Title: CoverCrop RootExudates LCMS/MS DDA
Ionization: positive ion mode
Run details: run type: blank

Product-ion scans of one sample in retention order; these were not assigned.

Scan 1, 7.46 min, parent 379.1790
(321.201 1000)
(321.214 640)
(339.122 337)
(293.143 333)
(223.096 303)
(322.204 283)
(361.222 283)
(298.124 280)
(361.240 276)
(338.263 270)
(263.131 250)
(319.188 250)
(123.079 240)
(291.212 240)
(207.102 227)
(257.168 220)
(330.682 190)
(107.081 173)
(93.062 167)
(251.135 167)
(317.241 163)
(183.122 157)
(298.171 157)
(247.125 156)
(264.160 153)
(266.145 153)
(193.088 150)
(107.086 147)

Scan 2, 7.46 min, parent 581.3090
(323.180 1000)
(335.184 888)
(265.109 862)
(351.233 812)
(207.072 638)
(112.112 612)
(309.175 603)
(255.136 578)
(295.149 569)
(519.197 552)
(423.240 509)
(183.146 500)
(521.267 500)
(521.304 483)
(349.198 474)
(393.228 459)
(368.184 457)
(562.807 448)
(353.166 440)
(477.274 431)
(353.195 424)
(366.116 422)
(409.220 422)
(451.228 422)
(351.222 411)
(396.187 407)
(494.314 405)
(268.196 397)

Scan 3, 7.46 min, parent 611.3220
(215.087 1000)
(215.097 552)
(366.173 471)
(551.316 297)
(308.159 293)
(265.114 287)
(223.102 284)
(323.165 284)
(351.181 284)
(554.298 284)
(479.279 272)
(181.082 267)
(412.230 259)
(567.347 255)
(553.229 250)
(370.193 238)
(603.886 229)
(523.343 225)
(248.146 216)
(229.046 200)
(254.107 200)
(397.210 200)
(326.170 195)
(423.286 191)
(112.119 188)
(234.161 187)
(256.163 187)
(436.652 187)

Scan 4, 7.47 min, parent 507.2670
(507.264 1000)
(447.268 215)
(149.024 191)
(305.103 144)
(265.108 142)
(309.171 133)
(393.226 128)
(471.252 128)
(489.225 127)
(181.088 123)
(335.184 115)
(389.230 114)
(394.046 108)
(471.289 108)
(207.063 105)
(450.263 104)
(285.146 102)
(209.078 98)
(449.247 98)
(373.168 96)
(293.135 93)
(235.126 92)
(193.083 91)
(434.258 88)
(359.151 86)
(193.117 85)
(123.083 85)
(336.198 83)

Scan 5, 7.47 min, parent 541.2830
(181.093 1000)
(235.143 739)
(409.228 688)
(481.318 665)
(310.178 590)
(409.263 585)
(295.153 475)
(331.189 447)
(235.134 418)
(311.186 390)
(351.187 361)
(185.082 355)
(277.144 355)
(425.260 350)
(349.209 338)
(151.080 332)
(284.110 327)
(121.098 310)
(353.171 292)
(495.212 292)
(455.209 287)
(158.115 281)
(321.213 281)
(255.116 275)
(181.081 273)
(429.033 269)
(241.087 264)
(195.094 252)

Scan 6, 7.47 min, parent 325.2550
(208.170 1000)
(180.174 985)
(121.100 274)
(181.184 238)
(226.180 181)
(123.081 169)
(100.113 146)
(163.145 116)
(169.084 105)
(109.064 99)
(107.083 93)
(124.112 86)
(107.088 84)
(100.120 83)
(95.051 65)
(224.162 65)
(279.130 61)
(83.082 58)
(129.096 54)
(99.082 53)
(209.185 52)
(280.255 52)
(119.083 52)
(145.109 48)
(109.072 47)
(91.053 45)
(123.119 44)
(135.117 43)

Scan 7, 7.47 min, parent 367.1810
(344.146 1000)
(281.152 917)
(137.063 905)
(279.153 893)
(163.073 881)
(323.169 822)
(153.092 809)
(177.100 746)
(95.088 703)
(321.192 691)
(123.120 667)
(280.162 667)
(308.189 667)
(123.051 631)
(149.140 583)
(254.159 583)
(111.052 572)
(239.204 572)
(367.182 572)
(281.086 548)
(211.096 536)
(121.102 524)
(124.093 524)
(175.118 512)
(181.085 512)
(331.197 512)
(122.099 500)
(227.180 500)

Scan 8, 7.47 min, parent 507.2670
(295.157 1000)
(265.108 937)
(449.248 772)
(464.307 633)
(419.290 583)
(336.194 576)
(277.143 557)
(449.295 549)
(356.092 524)
(472.188 519)
(306.243 513)
(335.174 487)
(150.076 424)
(367.126 418)
(251.129 411)
(447.263 411)
(305.108 411)
(447.280 406)
(333.209 392)
(447.195 392)
(482.562 392)
(177.134 386)
(448.272 380)
(159.123 373)
(495.070 367)
(266.119 361)
(489.289 361)
(389.207 354)

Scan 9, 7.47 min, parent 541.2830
(541.285 1000)
(409.268 475)
(181.091 466)
(481.274 308)
(409.243 271)
(259.152 270)
(442.295 270)
(369.232 266)
(481.304 259)
(311.138 258)
(133.091 243)
(343.196 243)
(307.198 240)
(481.321 239)
(427.022 235)
(313.172 234)
(253.135 231)
(255.119 227)
(265.104 226)
(369.173 208)
(395.240 208)
(523.235 208)
(179.078 204)
(179.109 204)
(153.075 200)
(383.171 200)
(129.024 197)
(279.163 193)

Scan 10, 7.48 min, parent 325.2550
(208.170 1000)
(180.174 802)
(180.183 305)
(100.112 210)
(209.176 120)
(173.135 90)
(181.179 82)
(163.154 73)
(121.100 72)
(138.130 66)
(124.113 66)
(109.061 56)
(163.161 54)
(95.088 43)
(123.081 43)
(81.069 41)
(107.093 38)
(137.130 37)
(91.053 36)
(101.120 36)
(145.099 35)
(123.116 35)
(199.200 31)
(204.980 31)
(110.094 31)
(181.188 30)
(93.074 30)
(127.077 30)

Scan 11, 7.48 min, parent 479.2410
(479.237 1000)
(419.242 774)
(307.158 588)
(420.256 467)
(309.172 407)
(123.041 376)
(391.219 352)
(391.285 316)
(339.191 292)
(421.228 285)
(289.198 275)
(307.189 268)
(420.229 253)
(291.155 250)
(291.209 244)
(178.018 237)
(392.214 230)
(321.184 216)
(419.225 213)
(391.249 212)
(254.120 209)
(417.299 205)
(112.111 201)
(267.111 198)
(161.098 188)
(274.121 188)
(325.171 181)
(271.970 178)

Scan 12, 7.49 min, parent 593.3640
(247.065 1000)
(477.250 744)
(207.068 734)
(349.198 718)
(210.152 704)
(518.270 704)
(347.110 696)
(575.341 536)
(347.252 504)
(555.178 504)
(553.188 456)
(461.287 424)
(479.227 400)
(263.138 384)
(121.104 368)
(499.227 368)
(553.283 368)
(245.116 360)
(547.266 360)
(109.070 352)
(293.217 352)
(535.303 352)
(230.073 344)
(312.236 344)
(423.246 344)
(520.307 328)
(354.177 320)
(446.282 320)

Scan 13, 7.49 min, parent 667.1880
(265.118 1000)
(265.106 924)
(112.118 489)
(658.557 466)
(609.155 409)
(421.250 403)
(650.426 403)
(626.330 397)
(383.218 367)
(479.281 359)
(149.024 353)
(163.154 353)
(658.245 340)
(256.167 334)
(97.066 321)
(107.052 315)
(567.304 315)
(654.635 309)
(453.112 296)
(494.152 296)
(607.295 290)
(439.225 283)
(443.131 283)
(207.065 266)
(297.120 258)
(319.255 258)
(215.092 252)
(281.142 252)

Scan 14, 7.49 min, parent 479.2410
(419.240 1000)
(391.246 418)
(461.305 383)
(251.125 373)
(421.250 342)
(279.200 322)
(421.227 309)
(295.149 284)
(237.149 272)
(235.141 245)
(137.104 235)
(376.105 228)
(237.110 225)
(265.143 208)
(267.123 191)
(377.222 176)
(391.209 176)
(361.203 173)
(123.083 169)
(359.190 168)
(277.139 163)
(363.147 163)
(444.253 163)
(392.292 158)
(309.173 156)
(223.190 151)
(293.212 151)
(181.076 149)

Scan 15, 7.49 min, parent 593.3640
(347.110 1000)
(295.108 820)
(533.267 784)
(437.313 738)
(269.141 613)
(348.119 578)
(137.100 524)
(221.121 524)
(535.247 509)
(576.430 494)
(474.762 465)
(421.220 456)
(519.203 421)
(251.093 406)
(493.285 406)
(175.122 401)
(301.117 399)
(293.185 391)
(247.052 388)
(247.068 382)
(372.204 377)
(424.250 377)
(405.279 362)
(575.292 362)
(373.177 354)
(185.096 347)
(299.236 347)
(389.124 347)

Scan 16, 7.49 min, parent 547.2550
(530.300 1000)
(303.148 768)
(529.307 713)
(487.278 631)
(367.136 562)
(501.188 549)
(123.078 466)
(401.168 466)
(374.248 432)
(97.069 425)
(360.883 425)
(135.118 412)
(445.212 403)
(324.084 398)
(501.225 350)
(529.328 350)
(149.033 336)
(225.119 336)
(355.309 336)
(111.088 329)
(146.101 329)
(501.303 329)
(447.255 316)
(265.114 315)
(265.104 309)
(530.211 295)
(502.276 288)
(177.133 281)

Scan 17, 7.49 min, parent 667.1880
(265.109 1000)
(207.064 133)
(149.022 121)
(215.092 96)
(609.166 91)
(551.324 88)
(363.139 76)
(261.108 73)
(456.210 73)
(493.152 73)
(113.065 70)
(453.119 70)
(469.175 70)
(495.249 69)
(206.968 66)
(215.115 66)
(355.937 64)
(375.315 63)
(523.945 63)
(625.823 63)
(649.463 61)
(404.113 60)
(453.153 60)
(281.147 58)
(339.191 58)
(479.260 58)
(225.194 55)
(267.059 54)

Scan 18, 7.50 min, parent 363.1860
(275.199 1000)
(345.205 680)
(301.217 492)
(317.207 130)
(276.208 119)
(346.214 82)
(346.201 60)
(305.184 52)
(318.211 49)
(305.170 47)
(302.217 45)
(363.182 36)
(149.022 35)
(303.189 29)
(303.153 24)
(139.079 23)
(319.213 22)
(345.233 22)
(306.194 21)
(131.085 21)
(139.120 21)
(257.105 20)

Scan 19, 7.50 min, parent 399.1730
(327.145 1000)
(281.137 236)
(381.207 170)
(133.102 111)
(327.167 111)
(207.061 97)
(363.227 91)
(121.070 89)
(263.160 89)
(271.081 88)
(390.475 88)
(318.132 87)
(283.120 83)
(248.179 75)
(193.153 65)
(227.080 65)
(225.077 64)
(146.094 61)
(121.101 59)
(209.122 59)
(139.018 57)
(201.182 56)
(299.173 55)
(138.106 54)
(145.103 54)
(261.131 54)
(359.218 53)
(97.105 52)

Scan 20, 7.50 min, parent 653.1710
(439.092 1000)
(439.116 919)
(251.098 894)
(349.197 543)
(265.111 537)
(215.093 489)
(593.356 471)
(623.324 459)
(149.025 441)
(265.150 423)
(295.145 412)
(413.171 412)
(481.300 394)
(251.124 388)
(453.115 381)
(178.054 376)
(636.336 370)
(208.074 352)
(255.134 346)
(521.269 292)
(594.398 286)
(246.133 280)
(309.177 274)
(434.210 274)
(99.084 268)
(407.130 268)
(180.110 262)
(565.316 262)

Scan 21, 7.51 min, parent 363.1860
(275.199 1000)
(345.205 677)
(301.216 422)
(317.212 139)
(276.203 134)
(302.222 62)
(305.169 54)
(346.200 53)
(318.216 53)
(346.216 51)
(276.194 47)
(107.086 34)
(207.098 33)
(109.101 28)
(251.090 24)
(327.199 23)
(207.064 22)
(318.226 21)
(163.072 21)
(123.119 21)

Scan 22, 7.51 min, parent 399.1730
(327.141 1000)
(281.140 422)
(271.078 229)
(248.227 184)
(265.160 180)
(95.092 153)
(283.113 151)
(257.127 139)
(176.114 130)
(181.087 112)
(282.144 108)
(358.171 106)
(353.242 103)
(180.182 101)
(175.152 99)
(381.202 99)
(135.082 97)
(268.003 94)
(297.192 92)
(115.080 90)
(225.068 90)
(153.093 88)
(240.163 88)
(193.046 85)
(382.201 85)
(253.064 83)
(373.905 79)
(85.031 76)

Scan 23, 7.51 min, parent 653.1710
(439.097 1000)
(265.105 491)
(593.348 446)
(251.093 395)
(453.115 379)
(497.286 364)
(481.232 328)
(594.404 323)
(463.145 318)
(393.234 308)
(149.027 292)
(265.092 292)
(606.352 292)
(97.067 272)
(520.546 267)
(359.990 261)
(439.120 261)
(635.792 261)
(374.107 246)
(593.384 245)
(229.058 241)
(347.171 241)
(635.337 241)
(167.070 231)
(123.048 227)
(553.320 226)
(453.135 215)
(596.148 215)

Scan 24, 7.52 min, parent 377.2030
(319.189 1000)
(157.103 250)
(200.125 250)
(359.209 206)
(144.096 200)
(320.199 197)
(295.158 193)
(179.073 190)
(331.125 190)
(195.095 183)
(317.182 182)
(139.087 177)
(295.222 177)
(315.231 177)
(319.151 167)
(315.207 163)
(319.163 162)
(127.082 157)
(113.059 153)
(124.055 150)
(216.097 150)
(104.023 147)
(359.221 147)
(121.072 143)
(290.221 140)
(336.191 137)
(193.125 137)
(237.022 137)

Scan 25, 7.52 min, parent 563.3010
(503.305 1000)
(546.208 845)
(209.114 602)
(169.083 592)
(262.118 592)
(266.189 563)
(263.139 553)
(489.206 534)
(305.164 485)
(489.242 485)
(527.213 485)
(95.084 476)
(390.208 476)
(451.194 476)
(479.184 476)
(391.227 466)
(332.178 456)
(463.272 456)
(207.100 446)
(347.190 437)
(257.108 417)
(207.068 398)
(333.164 398)
(307.117 388)
(320.098 388)
(371.204 388)
(450.224 388)
(239.102 378)

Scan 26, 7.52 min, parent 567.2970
(567.292 1000)
(528.714 315)
(265.108 279)
(321.181 243)
(549.341 227)
(509.304 224)
(123.080 173)
(309.170 171)
(229.048 169)
(197.079 157)
(507.310 157)
(219.071 152)
(338.196 152)
(293.124 149)
(239.093 147)
(253.138 147)
(221.126 144)
(507.352 144)
(295.192 128)
(250.156 125)
(330.172 125)
(395.076 125)
(323.184 123)
(112.109 117)
(311.209 117)
(153.093 115)
(261.106 115)
(508.238 115)

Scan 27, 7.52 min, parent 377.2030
(377.197 1000)
(165.092 851)
(319.184 851)
(321.173 722)
(133.098 547)
(317.169 459)
(320.201 439)
(158.019 425)
(321.208 412)
(234.091 405)
(207.146 385)
(128.079 378)
(193.094 378)
(285.153 378)
(261.108 361)
(337.153 342)
(172.118 338)
(246.052 338)
(320.150 338)
(187.153 324)
(233.117 311)
(289.209 297)
(305.210 290)
(173.128 277)
(205.082 277)
(337.182 270)
(107.085 263)
(243.144 263)

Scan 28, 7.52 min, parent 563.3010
(563.293 1000)
(191.108 255)
(251.117 234)
(525.357 211)
(503.307 162)
(393.228 150)
(545.244 134)
(546.321 131)
(215.077 129)
(545.361 129)
(260.197 127)
(545.190 122)
(431.242 120)
(263.128 119)
(527.239 114)
(109.101 108)
(391.205 105)
(503.281 105)
(156.060 103)
(517.267 103)
(391.157 99)
(469.275 99)
(375.162 95)
(149.026 93)
(305.140 91)
(406.177 91)
(237.111 89)
(545.220 89)

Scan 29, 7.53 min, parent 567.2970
(223.098 1000)
(559.305 820)
(448.251 762)
(507.340 718)
(309.171 644)
(339.214 535)
(509.329 527)
(169.096 505)
(495.259 476)
(265.111 447)
(255.110 440)
(371.243 440)
(277.145 388)
(493.285 381)
(261.169 359)
(549.332 358)
(322.163 344)
(269.143 330)
(181.085 315)
(233.116 315)
(251.128 315)
(323.150 315)
(209.128 308)
(253.146 308)
(432.185 308)
(221.113 300)
(321.165 300)
(149.021 293)

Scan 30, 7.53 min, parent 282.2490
(200.201 1000)
(200.214 150)
(95.084 146)
(109.101 106)
(83.086 93)
(160.124 48)
(201.218 37)
(69.074 36)
(240.959 36)
(134.095 34)
(187.123 31)
(201.201 31)
(109.111 27)
(182.194 25)
(123.113 25)
(79.057 24)
(81.068 23)
(71.045 23)
(97.098 22)
(174.098 22)
(191.108 22)
(224.146 22)
(170.198 21)
(140.856 21)
(239.164 21)

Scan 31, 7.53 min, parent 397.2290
(225.150 1000)
(123.046 464)
(337.238 439)
(357.163 407)
(283.187 395)
(110.037 372)
(397.226 335)
(123.039 282)
(189.140 278)
(212.108 274)
(316.161 248)
(210.095 237)
(357.195 234)
(211.093 229)
(241.203 228)
(149.026 206)
(137.063 203)
(190.161 195)
(339.257 188)
(266.110 184)
(107.088 180)
(305.152 180)
(339.241 180)
(219.147 177)
(241.071 177)
(284.202 177)
(316.061 169)
(223.090 161)

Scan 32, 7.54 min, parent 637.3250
(478.134 1000)
(267.127 972)
(577.342 905)
(302.241 895)
(395.122 745)
(325.172 714)
(177.112 676)
(427.280 676)
(569.689 676)
(591.263 514)
(347.154 505)
(408.262 486)
(537.353 467)
(421.205 438)
(583.362 419)
(168.058 400)
(291.165 362)
(397.030 362)
(578.346 362)
(620.347 362)
(237.127 343)
(451.235 324)
(521.243 314)
(565.272 314)
(123.048 305)
(336.159 305)
(242.120 295)
(395.222 295)

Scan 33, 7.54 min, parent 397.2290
(240.197 1000)
(215.161 720)
(337.235 490)
(145.071 478)
(279.117 466)
(206.121 459)
(123.090 447)
(110.032 431)
(283.189 422)
(357.203 416)
(211.099 410)
(303.195 373)
(149.103 369)
(269.158 341)
(137.059 335)
(214.095 310)
(139.079 286)
(233.129 273)
(355.215 273)
(223.097 267)
(241.199 261)
(357.152 258)
(225.149 255)
(261.176 248)
(339.156 248)
(229.166 242)
(235.134 242)
(357.168 242)

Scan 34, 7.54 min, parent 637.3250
(505.277 1000)
(619.359 961)
(271.145 923)
(467.301 833)
(381.201 731)
(197.121 667)
(577.358 628)
(325.233 603)
(579.377 603)
(589.207 603)
(405.198 577)
(195.109 564)
(391.258 564)
(561.263 564)
(123.045 559)
(620.380 551)
(293.162 539)
(467.274 533)
(329.205 513)
(577.334 513)
(291.165 500)
(111.949 487)
(123.040 462)
(182.119 462)
(392.219 423)
(444.994 423)
(452.181 423)
(281.158 410)

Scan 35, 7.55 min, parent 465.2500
(405.228 1000)
(447.272 304)
(296.068 295)
(387.220 280)
(209.077 263)
(351.186 255)
(265.187 253)
(377.240 241)
(279.196 240)
(309.169 231)
(405.260 211)
(179.075 206)
(263.129 200)
(293.153 197)
(407.250 197)
(333.155 196)
(291.178 193)
(407.236 185)
(123.042 175)
(322.210 175)
(195.095 173)
(333.176 168)
(347.230 164)
(305.173 162)
(261.143 153)
(351.224 153)
(219.140 152)
(347.189 147)

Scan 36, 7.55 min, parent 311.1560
(167.106 1000)
(265.181 834)
(209.120 385)
(139.109 218)
(266.182 122)
(121.101 75)
(293.184 72)
(191.102 63)
(111.049 62)
(145.104 55)
(210.113 53)
(293.171 44)
(237.115 43)
(139.120 41)
(131.088 41)
(181.104 41)
(168.103 40)
(153.054 40)
(177.099 40)
(125.097 38)
(123.081 36)
(168.113 34)
(121.109 33)
(185.115 32)
(105.073 32)
(269.176 32)
(185.124 32)
(81.070 31)

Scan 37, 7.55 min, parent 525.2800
(393.226 1000)
(525.272 996)
(181.089 641)
(293.178 427)
(221.128 419)
(325.164 419)
(255.122 402)
(465.281 391)
(265.104 389)
(235.133 367)
(465.308 351)
(207.147 346)
(393.259 346)
(137.066 295)
(237.118 286)
(177.089 282)
(123.045 278)
(353.196 278)
(407.250 274)
(139.071 248)
(267.127 244)
(479.207 244)
(507.294 240)
(383.246 239)
(409.226 239)
(293.136 235)
(295.191 231)
(138.063 227)

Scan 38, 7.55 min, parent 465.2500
(465.246 1000)
(405.234 188)
(407.247 178)
(351.215 134)
(347.188 122)
(333.204 99)
(377.285 98)
(447.270 95)
(197.078 93)
(291.150 86)
(223.089 84)
(123.045 82)
(365.203 82)
(167.078 79)
(235.129 76)
(279.196 72)
(321.210 70)
(365.239 68)
(293.180 67)
(161.098 67)
(279.161 67)
(347.225 66)
(396.423 65)
(429.287 65)
(209.074 64)
(253.104 63)
(447.327 62)
(234.126 61)

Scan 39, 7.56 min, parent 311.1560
(167.105 1000)
(167.113 986)
(265.176 773)
(139.115 755)
(209.119 383)
(265.189 376)
(210.124 216)
(93.075 200)
(123.086 179)
(237.122 179)
(121.107 167)
(265.199 156)
(109.101 128)
(266.190 120)
(163.116 116)
(95.087 109)
(168.117 96)
(181.060 92)
(175.148 92)
(191.110 89)
(139.045 86)
(94.080 82)
(138.100 82)
(282.221 82)
(252.188 80)
(69.034 74)
(225.086 73)
(135.047 71)

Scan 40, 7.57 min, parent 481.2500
(309.172 1000)
(421.244 617)
(223.095 525)
(193.083 426)
(463.245 353)
(237.110 350)
(294.188 343)
(349.200 340)
(335.221 279)
(255.128 264)
(251.130 259)
(320.215 251)
(235.130 249)
(277.185 248)
(421.261 244)
(278.187 236)
(394.227 233)
(249.117 221)
(307.190 219)
(309.155 212)
(424.171 202)
(393.235 198)
(333.247 187)
(277.141 184)
(367.224 184)
(409.221 180)
(181.084 175)
(237.147 175)

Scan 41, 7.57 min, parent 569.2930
(569.301 1000)
(413.126 573)
(355.085 513)
(511.161 451)
(414.131 317)
(207.064 305)
(413.143 235)
(211.102 217)
(448.735 209)
(529.265 186)
(421.182 181)
(351.181 175)
(189.054 168)
(297.044 162)
(179.104 160)
(523.307 157)
(323.217 147)
(325.175 147)
(530.206 147)
(265.186 126)
(469.335 126)
(265.093 124)
(415.148 123)
(133.090 121)
(293.150 121)
(181.091 116)
(275.096 116)
(550.370 114)

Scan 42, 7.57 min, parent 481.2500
(421.251 1000)
(293.176 726)
(123.123 657)
(235.131 624)
(251.126 551)
(393.234 521)
(309.165 486)
(309.177 446)
(253.111 428)
(195.097 343)
(295.191 338)
(463.281 332)
(137.066 309)
(263.170 308)
(321.215 294)
(238.112 277)
(422.257 277)
(225.114 264)
(407.253 251)
(293.156 248)
(229.165 244)
(251.138 228)
(365.198 228)
(365.234 227)
(123.042 221)
(255.125 217)
(279.163 211)
(183.063 205)

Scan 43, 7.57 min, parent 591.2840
(475.213 1000)
(531.289 661)
(267.143 551)
(192.081 480)
(123.047 464)
(531.265 449)
(261.122 417)
(451.340 409)
(295.164 378)
(446.304 370)
(179.102 362)
(323.184 354)
(367.186 346)
(451.254 338)
(195.099 323)
(452.168 323)
(385.143 315)
(529.353 315)
(403.189 307)
(533.391 307)
(236.061 299)
(435.210 283)
(572.349 283)
(535.802 275)
(552.279 275)
(556.570 275)
(405.215 268)
(334.271 260)

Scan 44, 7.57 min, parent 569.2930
(569.286 1000)
(413.134 847)
(223.107 650)
(307.155 602)
(511.155 540)
(414.132 478)
(403.334 459)
(112.123 439)
(207.072 439)
(509.320 433)
(369.820 427)
(478.173 420)
(335.283 414)
(336.223 414)
(205.102 395)
(171.116 389)
(495.307 376)
(367.230 369)
(356.099 363)
(195.097 350)
(255.128 344)
(279.115 338)
(399.130 331)
(347.146 322)
(123.088 319)
(530.387 319)
(441.263 312)
(313.170 306)

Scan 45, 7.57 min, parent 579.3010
(519.300 1000)
(349.198 726)
(521.290 719)
(562.307 623)
(267.120 579)
(562.267 570)
(550.297 562)
(421.251 526)
(251.137 518)
(493.290 518)
(275.170 491)
(334.181 491)
(533.001 482)
(321.123 447)
(321.181 447)
(379.177 447)
(165.103 439)
(207.073 439)
(350.213 439)
(365.188 439)
(561.341 430)
(505.302 421)
(418.275 404)
(441.096 404)
(295.156 395)
(491.279 391)
(562.198 386)
(520.301 377)

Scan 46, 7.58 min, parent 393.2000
(261.146 1000)
(335.218 372)
(279.156 293)
(335.185 267)
(333.206 232)
(235.133 221)
(305.245 213)
(275.159 210)
(375.252 205)
(336.189 194)
(237.116 164)
(331.202 154)
(181.089 141)
(289.220 139)
(161.096 130)
(183.061 119)
(375.222 110)
(322.177 110)
(277.141 108)
(335.237 106)
(137.058 103)
(121.105 99)
(221.123 96)
(306.179 89)
(293.174 88)
(251.127 87)
(203.111 86)
(305.167 85)

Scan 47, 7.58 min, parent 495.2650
(495.259 1000)
(267.125 219)
(222.125 191)
(477.253 168)
(263.128 152)
(291.205 150)
(433.292 142)
(449.241 134)
(407.223 131)
(435.240 130)
(219.133 119)
(279.122 116)
(222.156 115)
(391.250 113)
(478.422 110)
(235.096 108)
(477.279 104)
(435.265 104)
(323.156 103)
(455.259 103)
(265.146 102)
(407.244 101)
(237.116 97)
(366.196 97)
(391.299 97)
(209.076 94)
(280.183 93)
(321.166 92)

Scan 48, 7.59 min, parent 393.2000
(261.148 1000)
(333.203 288)
(335.216 276)
(183.063 254)
(375.246 201)
(219.100 196)
(195.109 143)
(335.185 143)
(193.086 134)
(336.228 128)
(262.145 124)
(336.191 123)
(335.173 122)
(221.121 109)
(347.255 99)
(165.120 98)
(375.224 97)
(181.083 96)
(262.157 95)
(139.119 92)
(123.085 91)
(195.095 88)
(203.098 86)
(237.103 86)
(176.082 83)
(247.167 83)
(123.037 81)
(203.109 81)

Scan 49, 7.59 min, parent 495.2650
(433.344 1000)
(249.142 642)
(424.234 636)
(163.079 563)
(273.112 477)
(323.148 470)
(367.159 467)
(133.088 464)
(477.276 462)
(437.292 457)
(323.192 450)
(435.289 422)
(175.149 411)
(208.113 397)
(295.149 397)
(106.054 384)
(209.090 378)
(239.104 378)
(265.186 371)
(209.115 364)
(437.242 357)
(213.101 351)
(421.271 344)
(296.179 324)
(307.204 324)
(252.126 311)
(179.146 298)
(187.117 298)

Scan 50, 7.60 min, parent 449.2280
(391.220 1000)
(389.226 812)
(375.214 504)
(409.221 378)
(123.085 349)
(361.268 310)
(391.242 310)
(277.140 303)
(303.235 294)
(403.244 281)
(331.194 280)
(335.184 272)
(291.166 268)
(181.088 262)
(405.259 262)
(242.170 258)
(261.152 255)
(431.258 255)
(261.142 242)
(389.245 241)
(165.100 236)
(221.109 235)
(137.062 223)
(389.190 223)
(277.152 222)
(307.186 220)
(237.115 216)
(123.042 207)

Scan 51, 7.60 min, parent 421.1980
(403.250 1000)
(333.244 682)
(359.254 454)
(363.179 415)
(421.193 409)
(251.123 363)
(403.265 297)
(193.087 247)
(334.245 233)
(361.216 233)
(279.119 231)
(361.196 227)
(403.224 200)
(359.266 185)
(165.090 184)
(207.147 184)
(288.121 184)
(362.209 184)
(347.195 178)
(209.081 166)
(109.065 164)
(381.202 164)
(391.246 159)
(375.196 156)
(153.089 155)
(375.250 152)
(209.116 150)
(360.253 148)
